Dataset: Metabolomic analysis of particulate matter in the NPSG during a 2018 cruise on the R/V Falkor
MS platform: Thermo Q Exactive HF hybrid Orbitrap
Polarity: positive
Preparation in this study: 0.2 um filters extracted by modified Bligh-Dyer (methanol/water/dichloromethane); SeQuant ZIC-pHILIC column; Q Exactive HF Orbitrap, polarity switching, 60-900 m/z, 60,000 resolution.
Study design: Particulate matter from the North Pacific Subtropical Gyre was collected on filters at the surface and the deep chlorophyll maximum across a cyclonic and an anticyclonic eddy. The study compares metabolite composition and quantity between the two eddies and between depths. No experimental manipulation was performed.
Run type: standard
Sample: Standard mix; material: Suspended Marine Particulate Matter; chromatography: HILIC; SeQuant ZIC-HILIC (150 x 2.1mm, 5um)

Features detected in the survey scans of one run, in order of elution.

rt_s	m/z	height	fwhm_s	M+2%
471	134.118	3.6e4	11	-
472	139.050	8.9e4	16	-
472	130.098	5.6e4	43	-
472	138.066	4.6e4	42	-
472	96.081	4.3e4	39	-
472	242.223	4.0e4	18	-
472	390.212	3.2e4	7	-
473	413.987	8.5e4	60	-
473	196.133	3.6e4	5	-
473	198.149	3.6e4	6	-
474	105.070	1.0e5	83	-
474	154.098	5.0e4	16	-
474	91.543	4.8e4	27	-
474	152.047	4.2e4	24	-
474	311.185	4.0e4	9	-
474	327.180	3.8e4	8	-
474	223.021	3.6e4	14	-
475	222.149	4.8e4	31	-
476	115.060	4.8e4	11	-
476	130.050	4.7e4	10	-
476	259.118	4.5e4	7	-
476	154.123	4.3e4	6	-
476	85.065	3.9e4	9	-
477	224.106	4.9e4	10	-
477	145.979	4.5e4	20	-
477	214.108	3.9e4	13	-
477	119.069	4.4e4	35	-
477	313.143	3.5e4	7	-
477	114.066	3.4e4	8	-
478	84.045	4.0e4	5	-
479	280.099	5.7e4	12	-
479	88.051	4.6e4	52	-
479	173.081	4.2e4	16	-
479	127.062	4.1e4	19	-
479	501.914	4.0e4	20	-
479	368.228	3.6e4	22	-
479	297.170	3.6e4	24	-
479	189.113	3.4e4	10	-
480	174.113	9.7e4	107	-
480	183.138	4.0e4	15	-
480	123.964	3.9e4	28	-
480	353.981	3.6e4	11	-
480	318.154	3.5e4	11	-
480	117.102	3.3e4	14	-
481	263.135	7.4e4	14	-
481	112.040	4.3e4	12	-
481	394.243	3.7e4	13	-
482	241.004	5.9e4	151	-
482	172.181	5.2e4	80	-
482	151.148	4.6e4	13	-
482	127.050	4.5e4	27	-
482	83.050	4.3e4	6	-
482	143.070	4.3e4	12	-
482	199.133	3.9e4	13	-
482	202.108	3.9e4	7	-
482	175.112	3.7e4	7	-
482	195.974	3.6e4	6	-
483	341.196	4.6e4	17	-
483	313.044	4.5e4	21	-
483	177.091	4.4e4	30	-
483	244.118	3.9e4	10	-
484	294.155	5.5e4	38	-
484	420.259	5.2e4	40	-
484	192.138	3.8e4	7	-
485	105.045	5.0e4	28	-
485	153.102	4.7e4	11	-
485	135.067	4.5e4	32	-
485	150.103	3.5e4	8	-
485	198.149	3.1e4	5	-
486	129.066	4.0e4	8	-
486	154.123	4.0e4	12	-
486	136.022	5.1e4	105	-
486	137.060	5.0e4	10	-
486	147.113	4.8e4	36	-
486	224.128	4.8e4	31	-
487	196.133	3.4e4	14	-
488	108.056	5.2e4	51	-
488	149.133	4.3e4	5	-
488	123.394	3.9e4	10	-
488	188.092	3.4e4	10	-
489	350.017	4.0e4	14	-
489	382.244	4.0e4	17	-
489	137.082	3.8e4	11	-
490	183.032	5.7e4	55	-
490	261.133	4.4e4	11	-
490	114.055	4.0e4	9	-
490	228.019	3.7e4	12	-
490	177.055	3.3e4	12	-
490	294.191	3.2e4	7	-
490	167.143	3.0e4	5	-
491	122.689	4.5e4	6	-
491	142.048	4.5e4	20	-
491	247.167	4.4e4	7	-
491	499.951	3.4e4	7	-
492	148.087	6.2e4	32	-
492	245.138	4.9e4	12	-
492	85.077	4.5e4	12	-
493	152.047	3.8e4	6	-
494	85.065	5.8e4	12	-
494	129.066	4.5e4	4	-
